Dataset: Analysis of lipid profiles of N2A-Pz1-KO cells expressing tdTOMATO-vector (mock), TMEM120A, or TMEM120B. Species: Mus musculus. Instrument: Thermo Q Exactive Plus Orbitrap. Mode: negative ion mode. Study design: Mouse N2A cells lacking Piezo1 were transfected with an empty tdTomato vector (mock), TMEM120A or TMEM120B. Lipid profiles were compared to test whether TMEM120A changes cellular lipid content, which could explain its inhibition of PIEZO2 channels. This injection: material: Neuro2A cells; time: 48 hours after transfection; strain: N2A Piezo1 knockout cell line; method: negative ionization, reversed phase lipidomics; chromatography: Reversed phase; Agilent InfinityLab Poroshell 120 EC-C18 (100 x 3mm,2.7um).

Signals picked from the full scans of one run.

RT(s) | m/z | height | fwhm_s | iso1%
1305 | 285.036 | 1.1e6 | 331 | -
1324 | 367.039 | 7.7e5 | 295 | -
1330 | 203.033 | 2.3e6 | 7 | -
1334 | 715.040 | 1.5e6 | 9 | 19
1334 | 373.011 | 1.4e6 | 12 | 11
1334 | 291.008 | 1.0e6 | 12 | 11
1334 | 537.017 | 1.0e6 | 10 | 15
1334 | 797.044 | 6.3e5 | 8 | 24
1334 | 701.024 | 6.2e5 | 10 | 20
1335 | 387.026 | 9.3e6 | 10 | 11
1335 | 469.029 | 5.5e6 | 10 | 13
1335 | 551.032 | 3.7e6 | 9 | 16
1335 | 633.036 | 2.2e6 | 10 | 17
1335 | 455.014 | 1.1e6 | 12 | 11
1335 | 619.020 | 7.5e5 | 10 | 18
1335 | 485.003 | 6.2e5 | 8 | 17
1335 | 305.023 | 1.2e7 | 10 | 9
1335 | 223.020 | 6.7e6 | 11 | 7
1335 | 403.000 | 8.4e5 | 8 | 13
1336 | 320.997 | 7.3e5 | 8 | 9
1337 | 283.029 | 8.8e5 | 14 | 8
1357 | 201.026 | 2.7e6 | 30 | 14
1366 | 217.003 | 1.7e7 | 69 | -
1366 | 299.006 | 1.6e6 | 29 | -
1390 | 299.006 | 1.1e6 | 6 | -
1395 | 299.006 | 1.0e6 | 4 | -
1405 | 299.006 | 1.1e6 | 15 | -
1417 | 299.006 | 1.1e6 | 7 | -
